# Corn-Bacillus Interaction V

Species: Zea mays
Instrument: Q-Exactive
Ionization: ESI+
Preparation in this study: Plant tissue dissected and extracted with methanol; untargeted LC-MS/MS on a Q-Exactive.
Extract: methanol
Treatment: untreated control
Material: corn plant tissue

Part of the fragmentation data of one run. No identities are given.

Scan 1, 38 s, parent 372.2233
89.0603 3
97.0291 3
103.0754 30
110.0607 3
116.0719 3
127.0406 3
130.0880 2
133.0875 8
138.0550 17
165.1122 100
166.0499 35
166.1177 8
183.1145 3
192.0674 3
194.0471 2
229.1218 12
372.2223 24

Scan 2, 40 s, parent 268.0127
116.9662 23
130.9820 54
147.0443 41
148.0476 26
155.0018 33
173.0122 66
175.0288 15
182.9964 18
186.9913 48
196.9955 15
201.0071 42
204.1021 44
205.0022 21
205.1053 45
219.0179 62
237.0279 20
244.9970 81
263.0072 100

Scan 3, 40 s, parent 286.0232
116.0709 9
130.9835 10
155.0016 17
158.9986 6
168.9829 7
173.0123 30
175.0278 10
182.9992 9
186.9915 24
201.0071 24
205.0022 11
219.0179 41
226.9900 7
237.0321 11
244.9968 69
246.0038 6
263.0072 100
264.0107 13

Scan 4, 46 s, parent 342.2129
85.0286 7
121.0300 3
136.0394 16
152.0366 3
163.0414 7
164.0343 100
165.1147 2
182.0450 17
199.1096 2
227.1066 4
229.1215 3

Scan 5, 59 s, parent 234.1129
84.9607 22
88.0226 12
132.9053 4
145.0298 6
149.0612 4
151.0406 5
155.9758 5
161.0229 15
174.9715 4
177.0547 100
178.0598 10
179.1095 22
193.9314 6
210.9507 29
212.9494 4
228.9636 7
230.9589 4
234.1163 96

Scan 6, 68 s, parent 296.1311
84.9605 4
135.0458 10
136.0619 45
145.0286 7
158.9291 3
176.9398 3
177.0547 59
178.0579 6
200.9209 3
204.9358 4
222.9452 2
228.9159 2
232.9281 22
234.1126 100
235.1158 19
250.9386 17

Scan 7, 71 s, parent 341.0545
98.9754 17
110.9768 9
116.9874 10
128.9877 5
143.0703 23
146.9978 8
161.0810 29
166.9840 8
170.9987 13
179.0681 15
185.0440 4
219.0179 83
224.9922 4
237.0283 100
238.0351 10
313.0596 25
319.0341 14
341.0558 30

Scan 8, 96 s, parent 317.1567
84.9605 8
97.1259 4
116.1076 8
216.1255 4
261.1344 9
267.8885 8
317.1564 100

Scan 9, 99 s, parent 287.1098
84.9605 7
86.0973 23
90.9767 100
97.1115 6
124.0885 6
143.1196 10
157.1351 12
165.1153 6
185.0425 63
208.1525 6
219.0186 11
220.9382 48
222.9023 7
237.0299 7
237.9115 29
240.9142 29
255.9226 7
287.1134 88

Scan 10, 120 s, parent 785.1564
84.9598 28
185.0421 60
240.0179 60
252.0176 27
254.0336 62
258.0284 38
262.0019 35
270.0283 57
272.0440 42
277.9976 24
280.0125 62
282.0284 44
294.0282 100
312.0384 62
387.0497 24
429.0600 43
485.0502 64
503.0608 22

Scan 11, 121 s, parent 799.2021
169.0468 2
185.0421 76
186.0455 6
191.0552 13
203.0525 17
209.9849 3
218.0421 4
231.0476 47
232.0508 4
246.0370 3
266.9823 3
396.0902 16
397.0927 2
409.0972 3
426.1007 100
427.1041 21
428.1069 3
495.0821 4

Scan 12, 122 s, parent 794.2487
85.0293 3
127.0402 2
137.0484 2
153.0547 4
166.0500 16
181.0396 9
194.0448 18
196.0605 60
197.0638 5
212.0553 9
224.0245 3
224.0555 100
225.0590 11
242.0427 3
242.0659 49
243.0693 6
447.3572 3
633.1550 2

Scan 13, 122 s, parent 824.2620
137.0481 2
153.0564 6
181.0393 9
196.0605 66
197.0666 5
224.0354 5
224.0555 100
225.0593 14
242.0436 3
242.0660 52
243.0730 5

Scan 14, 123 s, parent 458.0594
84.9605 13
98.9763 14
144.9823 11
162.9938 12
226.0388 17
237.0291 18
254.0334 100
255.0378 15
270.0282 56
272.0440 82
273.0512 12
282.0336 11
288.0382 15
292.0177 14
294.0281 80
295.0362 16
310.0243 16
312.0381 69

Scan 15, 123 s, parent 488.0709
98.9762 16
116.9872 9
140.0685 31
219.0209 16
282.0331 18
284.0436 96
285.0501 9
300.0381 100
301.0454 16
302.0545 45
312.0433 20
318.0523 8
322.0287 22
324.0385 87
340.0409 31
342.0500 77
358.0514 24
382.0515 20

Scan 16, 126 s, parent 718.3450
98.0965 5
100.0767 3
112.1132 3
119.0506 3
155.1180 8
214.1915 3
229.2059 4
251.0700 7
265.0857 15
266.0894 3
419.2036 2
450.2425 3
464.2537 5
465.2685 2
476.2547 3
493.2809 100
494.2845 36
495.2864 5

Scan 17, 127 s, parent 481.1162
167.0705 13
229.0860 10
263.1068 9
291.1012 15
307.1014 7
308.1074 8
315.0859 23
316.0943 6
319.0951 10
323.1275 11
330.1092 36
331.1147 8
337.1070 11
351.1223 14
353.1018 10
368.1262 17
383.1490 100
384.1530 26

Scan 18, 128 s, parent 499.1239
107.0503 12
167.0704 59
205.0889 11
216.0266 17
217.0865 25
247.1003 11
291.1042 6
315.0858 60
316.0901 14
323.1337 10
330.1094 100
331.1130 28
343.1236 14
351.1296 19
352.1338 9
383.1479 34
384.1608 10
401.1675 10

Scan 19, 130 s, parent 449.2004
151.0776 3
167.0728 3
205.0891 2
209.0840 4
215.1259 11
241.0034 3
268.9935 4
287.1013 4
287.1165 5
287.1461 100
288.1497 17
289.1473 3
327.0053 3
363.0354 7
449.1990 23

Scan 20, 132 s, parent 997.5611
98.0973 2
119.0503 2
155.1196 6
214.1946 3
229.2054 3
265.0900 13
322.1496 2
450.2450 3
464.2614 6
476.2599 2
493.2810 100
494.2844 36
505.2820 14
506.2912 3
515.2698 2

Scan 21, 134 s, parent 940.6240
82.0907 3
132.1325 3
151.8711 3
346.2490 4
398.7994 4
449.1125 14
515.2626 100
516.2776 20
825.5095 4

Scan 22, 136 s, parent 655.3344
84.0815 10
119.0501 16
153.1043 30
155.1199 21
195.0059 24
232.0708 62
238.0494 22
265.0862 100
266.0928 22
419.2042 19
462.2482 20
484.2010 11
493.2887 20
517.2863 9
535.3047 11
612.3057 24
619.3257 28
655.3367 58

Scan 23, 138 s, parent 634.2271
86.0975 3
93.0336 11
106.0415 7
121.0648 12
125.0596 6
149.0598 29
150.0651 4
153.0912 12
177.0547 26
178.0605 4
181.0859 25
198.0526 8
209.0533 3
209.0809 100
210.0847 12
216.0634 22
217.1183 7
314.1703 13

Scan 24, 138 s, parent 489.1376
86.0973 4
116.0720 6
136.0758 12
140.0683 14
183.1490 7
192.0394 28
193.0488 6
211.1443 9
233.1287 7
261.1273 6
263.1384 8
279.1381 5
319.0838 2
374.2100 3
375.2156 1
458.1237 1
459.1302 2
489.1368 100

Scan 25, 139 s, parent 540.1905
91.0543 3
93.0336 13
93.0700 2
106.0414 10
121.0648 15
125.0597 7
149.0599 41
150.0632 4
153.0911 15
167.0704 3
177.0547 35
178.0583 4
181.0860 29
182.0897 4
191.0703 3
209.0810 100
210.0843 13
223.0426 6

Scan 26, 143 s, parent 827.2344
95.0104 12
96.0182 14
97.0261 14
113.0210 18
125.0210 11
127.0366 14
141.0523 12
157.0473 17
169.0472 26
185.0421 37
230.0424 13
231.0475 30
246.0373 24
379.0876 38
380.0918 9
409.0982 100
410.1030 30
440.1165 28

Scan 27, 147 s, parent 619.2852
140.0682 100
141.0735 5
217.1368 5
287.0547 26
502.2140 3

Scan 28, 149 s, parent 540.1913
91.0550 2
93.0337 13
106.0423 10
121.0647 19
125.0604 3
149.0598 48
150.0647 3
151.0402 3
151.0766 2
153.0907 18
177.0548 38
178.0599 3
181.0857 29
182.0918 3
209.0809 100
210.0848 17
223.0449 6
369.1414 2

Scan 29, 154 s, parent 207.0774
84.9598 43
102.9703 9
120.9808 3
125.9863 8
143.9969 20
149.0600 3
162.0075 2
166.0500 100
167.0534 12

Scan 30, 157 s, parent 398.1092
85.0288 3
85.1020 2
97.0293 4
101.0601 3
111.0448 4
129.0557 3
141.0199 2
145.0285 15
147.0669 8
169.0155 2
174.0722 2
177.0548 100
178.0579 12
195.0653 55
196.0703 3
237.1117 4
255.1987 2

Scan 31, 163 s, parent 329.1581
90.9773 11
124.0886 13
125.0225 6
137.0591 13
151.0235 6
165.1154 12
167.0716 9
179.0181 11
181.0865 11
183.0510 6
183.0654 38
197.0805 12
197.1172 7
207.1272 26
210.9821 7
255.1242 28
302.1083 26
329.1626 100

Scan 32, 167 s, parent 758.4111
120.0820 6
169.0993 6
171.1152 6
184.0733 35
199.1077 41
217.1336 36
218.1403 5
227.1029 66
228.1096 7
229.1185 23
245.1309 13
247.1338 6
268.1696 7
326.1763 5
344.1817 100
345.1853 20
588.3036 31
589.3039 11

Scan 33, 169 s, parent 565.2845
331.2090 47
332.2126 7
403.1817 5
403.2304 100
404.2343 23
405.2448 4
565.2825 21

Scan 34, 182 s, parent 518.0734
90.9780 4
95.0863 5
109.1025 20
119.0871 5
134.8821 4
135.1188 21
140.0706 6
147.0460 6
175.1503 8
185.0010 9
193.1617 21
211.1726 24
213.0911 5
299.0641 5
323.8733 6
366.0376 100
367.0446 17

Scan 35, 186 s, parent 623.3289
75.8908 2
85.0297 3
121.0287 3
140.0695 3
142.8561 3
213.0824 2
389.2519 64
390.2615 10
393.9117 3
461.2720 100
462.2762 27
551.3144 4
623.3276 44

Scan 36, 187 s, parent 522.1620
81.0340 3
85.0292 4
89.0604 3
95.0497 2
97.0294 9
109.0294 3
127.0403 9
135.0441 100
136.0491 7
153.0548 13
154.0593 2
166.0500 39
194.0467 3
195.0543 3
208.0629 2
279.0859 11
297.1007 7
447.3555 3

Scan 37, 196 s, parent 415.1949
82.9451 3
83.0492 2
133.1013 100
134.1057 6
213.0386 7
229.2710 3
345.1946 4
374.3676 3
415.1942 69

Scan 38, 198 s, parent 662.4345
101.0966 2
115.0766 9
117.0910 100
118.0958 7
175.1329 47
176.1386 6
193.1453 2
233.1751 18
251.1878 3
291.2188 3
447.3546 7
483.3513 12

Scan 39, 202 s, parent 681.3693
83.8774 5
179.9995 5
181.9372 5
230.1167 7
447.2932 69
448.3034 11
459.0264 6
519.3147 100
520.3284 30
609.3590 24
674.5098 6
681.3691 87

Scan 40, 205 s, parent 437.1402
89.0604 7
90.9773 2
104.9924 100
130.0879 17
147.0042 3
149.0251 10
189.0863 35
203.1019 13
207.0262 3
231.0975 22
277.1426 3
331.1388 2

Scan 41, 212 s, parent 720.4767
101.0967 2
115.0765 5
117.0911 100
118.0952 3
140.0697 11
175.1331 34
200.2339 3
227.1965 3
233.1782 11
251.1891 3
315.1023 3
315.1382 4
358.9915 3
389.0986 3
447.3562 11
448.3587 3
470.6706 3
541.4030 4

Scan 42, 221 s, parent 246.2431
88.0757 6
106.0875 4
124.0870 100
125.0908 5
148.0885 3
165.1159 3
212.0336 10
228.2358 5
246.2427 86

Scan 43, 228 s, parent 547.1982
91.0548 3
107.0497 5
119.0506 10
147.0441 100
148.0495 10
167.0730 11
186.0695 3
201.0929 4
229.0890 7
231.1055 10
291.1043 8
308.1067 3
323.1318 6
336.1018 3
351.1288 10
368.1335 9
383.1493 50
384.1521 17

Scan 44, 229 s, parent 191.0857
100.0251 5
105.0702 21
105.9631 29
107.9602 19
116.9662 42
119.0492 100
128.0194 61
133.0650 78
139.9821 52
140.0313 5
141.9810 5
146.0314 13
161.0621 11
163.0760 4
165.0636 58
167.9772 78
168.0271 11
191.0856 19

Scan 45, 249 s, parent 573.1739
89.0605 8
131.0717 23
202.0600 56
230.0558 48
328.8156 7
377.1843 6
393.0998 12
409.1323 10
472.7105 7
533.4955 6
573.1748 100

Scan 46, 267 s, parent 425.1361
90.9767 20
112.9014 3
119.0503 3
123.1178 3
147.0442 37
148.0494 4
152.8653 3
167.0725 14
220.9382 17
232.9287 23
239.0254 5
250.9415 11
288.9264 14
290.2660 3
425.1364 100

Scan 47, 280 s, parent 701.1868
119.0493 10
147.0441 100
148.0475 10
181.0497 18
331.0802 18
332.0884 4
371.1129 32
372.1235 8

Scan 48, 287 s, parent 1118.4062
91.0549 3
107.0503 3
119.0492 12
147.0442 100
148.0494 9
167.0706 11
181.0512 6
245.0580 6
245.0809 93
246.0844 13
339.1297 7
367.1177 13
368.1310 3
399.1448 23
400.1548 9
417.1610 8
563.1914 13
564.2021 6

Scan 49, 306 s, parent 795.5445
81.0707 1
83.0866 1
86.0976 3
89.0602 1
94.0033 1
95.0863 1
184.0735 20
185.0784 1
194.7972 1
195.0060 8
297.9651 1
306.2840 3
359.9761 1
400.7478 1
751.2791 1
795.5445 100

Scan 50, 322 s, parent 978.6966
103.0754 16
115.0766 3
117.0910 12
131.0704 100
132.0736 7
175.1331 3
189.1121 6
447.3458 4

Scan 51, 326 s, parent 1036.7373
103.0754 17
115.0768 2
117.0911 14
131.0704 100
132.0736 6
175.1334 4
189.1149 4
447.3477 6
448.3622 2

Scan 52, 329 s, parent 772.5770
81.0701 5
86.0965 11
87.0450 3
89.0598 4
95.0855 4
99.0805 5
102.0676 3
115.0754 5
117.0909 7
124.0807 3
124.9999 5
157.1224 11
184.0734 100
185.0769 4
195.0060 3
262.2527 3
263.2568 3
601.5188 4

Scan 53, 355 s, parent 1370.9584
327.0772 5
383.1408 20
384.1443 5
439.2032 48
440.2067 13
495.2660 100
496.2690 34
497.2722 4
551.3284 51
552.3320 19
607.3914 56
608.3945 26
609.3981 4
663.4541 87
664.4574 44
665.4607 5
708.5112 7
709.5079 4

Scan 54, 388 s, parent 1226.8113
188.0833 2
203.1066 15
217.1591 2
219.1018 3
219.1745 8
259.1436 5
259.1691 100
260.1724 15

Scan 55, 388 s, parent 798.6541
81.0701 6
93.0700 5
94.0652 4
95.0855 5
107.0856 4
109.1025 3
121.1012 5
135.1168 4
245.2261 4
250.2528 9
262.2527 100
263.2563 21
280.2631 7
600.5723 12
601.5750 6
602.5843 4
618.5839 6
731.4608 3
